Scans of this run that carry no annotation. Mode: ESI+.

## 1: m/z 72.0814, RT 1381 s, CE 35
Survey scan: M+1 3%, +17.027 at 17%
53.039:1 55.055:27 56.050:1 57.058:9 72.081:100

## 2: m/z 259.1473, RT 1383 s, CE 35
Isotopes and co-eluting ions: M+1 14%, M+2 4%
79.966:26 132.059:22 212.988:43 218.847:51 218.861:100 230.964:31 235.972:34 236.005:37 236.947:47 250.949:50

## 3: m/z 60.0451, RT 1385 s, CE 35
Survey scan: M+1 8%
60.045:100 60.082:1

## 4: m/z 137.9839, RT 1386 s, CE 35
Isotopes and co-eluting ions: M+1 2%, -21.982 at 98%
72.955:32 80.902:46 96.958:100

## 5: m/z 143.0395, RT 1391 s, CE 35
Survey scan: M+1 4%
60.958:2 72.081:2 95.050:4 97.008:18 100.113:2 105.045:2 114.116:8 120.024:100 138.034:18 143.040:4

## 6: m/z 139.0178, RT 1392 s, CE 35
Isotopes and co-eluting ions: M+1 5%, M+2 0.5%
56.966:100 88.060:9 93.000:9 97.992:31 116.002:35 122.082:9 134.012:26

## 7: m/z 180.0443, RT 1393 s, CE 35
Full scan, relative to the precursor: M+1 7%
56.966:19 69.878:1 69.929:1 97.992:16 116.002:40 134.013:100 139.018:3 152.023:29 156.987:48 157.029:8 162.022:1 174.985:44 174.998:14 175.039:2

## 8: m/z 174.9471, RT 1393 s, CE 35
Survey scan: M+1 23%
60.056:3 86.113:2 91.930:2 121.068:2 138.174:2 148.943:5 151.977:8 166.954:3 174.947:100

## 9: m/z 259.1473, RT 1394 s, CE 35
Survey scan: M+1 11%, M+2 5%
101.066:40 140.019:40 144.927:49 166.863:46 212.989:85 214.939:53 218.849:100 218.862:75 250.948:70

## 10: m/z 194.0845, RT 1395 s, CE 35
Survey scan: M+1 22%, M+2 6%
58.066:10 59.050:2 71.074:7 72.039:1 72.082:65 73.020:1 107.049:2 123.011:18 134.978:2 135.044:33 141.022:5 147.081:3 149.060:2 152.965:3 169.120:1 170.976:13 188.987:2 194.085:100

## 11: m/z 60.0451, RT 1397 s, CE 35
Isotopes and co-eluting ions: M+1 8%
60.045:100 60.082:1

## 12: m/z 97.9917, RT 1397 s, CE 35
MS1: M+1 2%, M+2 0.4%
56.966:100 74.976:1

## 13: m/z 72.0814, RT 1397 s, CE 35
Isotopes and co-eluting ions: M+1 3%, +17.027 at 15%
53.039:1 55.055:28 56.050:1 57.058:10 72.081:100

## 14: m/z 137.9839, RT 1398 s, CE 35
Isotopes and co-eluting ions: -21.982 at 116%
70.087:48 96.958:100 114.968:72

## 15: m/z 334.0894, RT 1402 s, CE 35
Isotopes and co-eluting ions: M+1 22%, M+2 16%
56.966:4 72.021:4 128.954:15 151.859:4 161.122:4 192.829:3 204.902:5 222.912:11 246.011:5 264.022:7 270.047:8 286.043:13 288.058:100 292.904:7 301.979:7 304.053:7 306.068:85 310.914:51 311.073:9 328.926:6 329.084:8

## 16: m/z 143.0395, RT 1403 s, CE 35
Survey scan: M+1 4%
60.959:3 60.987:2 66.977:2 70.018:2 70.055:2 72.081:2 72.914:2 72.932:2 73.029:2 73.031:2 73.059:2 95.050:7 95.951:2 97.008:17 100.113:2 105.045:3 109.000:2 113.131:2 114.115:5 120.024:100 138.034:14 143.040:4

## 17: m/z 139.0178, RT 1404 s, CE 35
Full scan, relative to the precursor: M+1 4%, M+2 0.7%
52.905:9 56.966:100 62.960:10 97.980:10 97.992:18 116.002:29 134.012:52

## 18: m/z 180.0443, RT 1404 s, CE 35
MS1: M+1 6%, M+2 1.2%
56.966:13 65.041:2 88.022:2 97.992:11 116.002:36 134.013:100 152.023:29 156.987:39 157.029:7 170.000:2 174.985:43 174.998:9 175.039:3 176.875:2

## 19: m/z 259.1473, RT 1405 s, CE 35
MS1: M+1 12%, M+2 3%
170.925:29 213.180:20 218.858:100 230.964:40 235.951:21

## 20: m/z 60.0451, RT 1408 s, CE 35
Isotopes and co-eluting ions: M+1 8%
60.045:100 60.081:1

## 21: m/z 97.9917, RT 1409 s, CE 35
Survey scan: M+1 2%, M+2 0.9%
56.966:100 74.976:2

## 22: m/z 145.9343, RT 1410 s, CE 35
64.608:37 65.431:47 67.267:43 69.183:44 73.114:44 75.925:45 79.816:48 83.304:39 104.908:100 107.860:44

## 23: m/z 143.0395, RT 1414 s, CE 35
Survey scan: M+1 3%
60.958:2 64.009:2 72.081:2 78.998:3 83.892:2 83.899:2 84.034:2 95.050:7 97.008:20 100.113:2 105.045:2 114.116:8 120.024:100 138.034:18 143.040:4

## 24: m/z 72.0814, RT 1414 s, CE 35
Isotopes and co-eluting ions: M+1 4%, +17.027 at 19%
53.039:1 55.055:30 56.050:1 57.058:11 72.081:100

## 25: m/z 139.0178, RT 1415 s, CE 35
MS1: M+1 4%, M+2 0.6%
56.966:100 97.992:12 116.002:18 134.012:48

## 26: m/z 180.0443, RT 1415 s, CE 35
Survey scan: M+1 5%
56.966:15 72.102:2 72.931:2 72.991:2 72.994:2 97.992:15 116.002:32 134.013:100 152.023:25 152.108:2 156.987:27 157.028:6 174.985:36 174.998:10 175.039:2

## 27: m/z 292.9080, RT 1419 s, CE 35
126.157:1 128.954:100 226.936:12 226.948:2 226.963:1 266.076:1 266.929:2 288.058:3 292.908:23

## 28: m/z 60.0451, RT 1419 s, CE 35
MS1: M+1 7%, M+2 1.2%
60.045:100

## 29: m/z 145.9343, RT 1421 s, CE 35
51.429:25 53.091:26 58.847:25 67.116:27 67.181:30 69.961:33 102.500:28 104.908:100

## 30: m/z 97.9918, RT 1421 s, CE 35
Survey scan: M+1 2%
56.966:100 74.976:1

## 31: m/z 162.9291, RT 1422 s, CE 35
55.055:4 57.071:9 62.983:10 83.086:2 89.060:12 101.097:4 105.034:4 107.071:4 136.950:100 140.014:1 154.961:3 162.929:17

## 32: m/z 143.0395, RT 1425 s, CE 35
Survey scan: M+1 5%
64.898:3 95.050:16 97.008:23 100.113:3 105.045:3 114.116:12 120.024:100 138.034:18 143.039:4

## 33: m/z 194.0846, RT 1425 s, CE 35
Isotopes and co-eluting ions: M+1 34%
58.066:11 69.969:2 71.045:2 71.074:5 71.881:2 72.081:57 73.092:3 106.066:2 123.011:22 135.044:37 137.129:2 141.022:5 147.081:3 170.976:2 190.902:3 194.085:100

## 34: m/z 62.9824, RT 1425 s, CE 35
52.250:1 57.339:1 62.983:100

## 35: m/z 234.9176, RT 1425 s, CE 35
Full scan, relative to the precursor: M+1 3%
62.983:1 128.954:100

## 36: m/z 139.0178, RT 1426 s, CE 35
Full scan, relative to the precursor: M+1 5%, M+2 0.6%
51.049:13 54.965:12 56.966:100 97.992:25 116.002:31 134.013:48

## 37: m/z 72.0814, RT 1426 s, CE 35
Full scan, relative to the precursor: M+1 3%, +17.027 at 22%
53.039:1 55.055:30 56.050:1 57.058:11 72.082:100

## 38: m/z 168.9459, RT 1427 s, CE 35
62.982:2 128.954:100

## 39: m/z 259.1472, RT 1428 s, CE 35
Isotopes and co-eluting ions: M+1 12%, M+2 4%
58.013:75 81.972:73 201.076:87 204.234:100

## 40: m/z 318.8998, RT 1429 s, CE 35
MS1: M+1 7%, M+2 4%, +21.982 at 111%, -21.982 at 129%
73.039:1 128.954:100 234.918:4 274.910:28

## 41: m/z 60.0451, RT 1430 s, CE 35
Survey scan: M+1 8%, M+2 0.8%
60.045:100

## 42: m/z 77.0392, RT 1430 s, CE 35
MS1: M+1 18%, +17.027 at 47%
50.016:28 51.024:100 51.207:7 51.625:7 52.858:7 53.039:20 57.462:7 61.199:7 66.762:8 69.285:7 73.025:10 77.039:86

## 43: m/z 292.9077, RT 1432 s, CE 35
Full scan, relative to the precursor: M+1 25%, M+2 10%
62.982:1 128.954:100 146.925:1 226.937:11 266.929:2 292.908:23

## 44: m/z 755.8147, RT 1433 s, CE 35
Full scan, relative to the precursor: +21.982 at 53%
62.982:100 70.078:18 128.954:69 135.000:17 136.841:18 164.158:16 174.139:15 233.853:17 258.304:18 301.996:28

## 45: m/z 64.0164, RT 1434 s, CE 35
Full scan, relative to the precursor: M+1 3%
55.106:97 58.013:98 62.394:100

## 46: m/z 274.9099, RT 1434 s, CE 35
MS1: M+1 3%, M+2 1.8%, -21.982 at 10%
128.954:100 234.918:5 252.928:1 274.910:7

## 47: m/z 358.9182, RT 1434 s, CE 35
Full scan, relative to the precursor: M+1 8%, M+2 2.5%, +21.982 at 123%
128.954:100 234.918:3 292.909:1 340.882:10

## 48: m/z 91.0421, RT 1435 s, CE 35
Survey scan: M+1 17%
56.966:100 73.040:44 73.085:44 79.018:40

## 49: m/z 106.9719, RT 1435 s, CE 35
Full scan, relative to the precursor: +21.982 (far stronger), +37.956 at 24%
79.879:94 88.023:97 96.007:100 101.076:89

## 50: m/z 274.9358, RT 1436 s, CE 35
128.954:100 234.918:5 252.928:1

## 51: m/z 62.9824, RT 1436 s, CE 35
50.692:1 62.982:100

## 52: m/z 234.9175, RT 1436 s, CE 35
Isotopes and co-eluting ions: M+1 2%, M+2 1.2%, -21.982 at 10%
62.983:1 128.954:100 234.918:1

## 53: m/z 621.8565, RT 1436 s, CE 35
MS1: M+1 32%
77.005:3 111.950:4 128.954:100 208.921:4 215.194:38 240.123:4 276.092:4 393.114:4 403.140:4 413.860:44 510.871:4

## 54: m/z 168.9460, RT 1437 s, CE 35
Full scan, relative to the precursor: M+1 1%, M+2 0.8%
62.983:1 128.954:100

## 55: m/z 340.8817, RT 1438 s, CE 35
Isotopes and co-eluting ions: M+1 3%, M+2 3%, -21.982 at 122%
128.954:100 234.918:8 252.928:2 340.882:13

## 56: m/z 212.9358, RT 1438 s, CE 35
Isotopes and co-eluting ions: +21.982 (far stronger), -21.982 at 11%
50.042:1 62.983:2 65.007:2 71.069:2 74.883:2 76.922:2 88.076:3 90.008:1 110.067:2 128.954:100 159.173:2

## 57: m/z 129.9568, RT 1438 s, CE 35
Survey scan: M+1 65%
62.983:16 129.957:100

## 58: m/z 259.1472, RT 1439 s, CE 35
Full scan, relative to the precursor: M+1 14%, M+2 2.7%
52.049:62 121.961:76 224.793:100

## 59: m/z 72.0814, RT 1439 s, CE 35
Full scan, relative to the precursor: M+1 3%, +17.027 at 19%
53.039:1 55.055:28 56.050:1 57.058:10 72.082:100

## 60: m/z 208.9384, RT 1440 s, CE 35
62.982:1 128.954:100

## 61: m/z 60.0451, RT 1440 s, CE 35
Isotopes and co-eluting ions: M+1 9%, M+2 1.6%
60.045:100

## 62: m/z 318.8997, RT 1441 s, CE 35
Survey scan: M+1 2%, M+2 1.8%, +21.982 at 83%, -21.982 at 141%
128.954:100 234.918:6 274.910:26

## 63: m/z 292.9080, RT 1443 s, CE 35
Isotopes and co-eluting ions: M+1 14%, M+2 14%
128.954:100 146.925:1 217.214:1 226.936:8 234.918:2 274.910:2 292.908:20

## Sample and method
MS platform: Q Exactive
Preparation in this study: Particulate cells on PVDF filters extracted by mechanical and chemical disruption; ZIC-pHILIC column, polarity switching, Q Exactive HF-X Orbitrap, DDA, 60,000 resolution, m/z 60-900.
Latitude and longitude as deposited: 48.15 N, 123.01 W
Dose: 90 nM
Material: marine particulate matter on filter
Setting: Puget Sound seawater, 8 m depth, summer
Method: HILIC positive mode DDA
Time: 24 hours
Treatment: 13C7,15N-labelled homarine
Project: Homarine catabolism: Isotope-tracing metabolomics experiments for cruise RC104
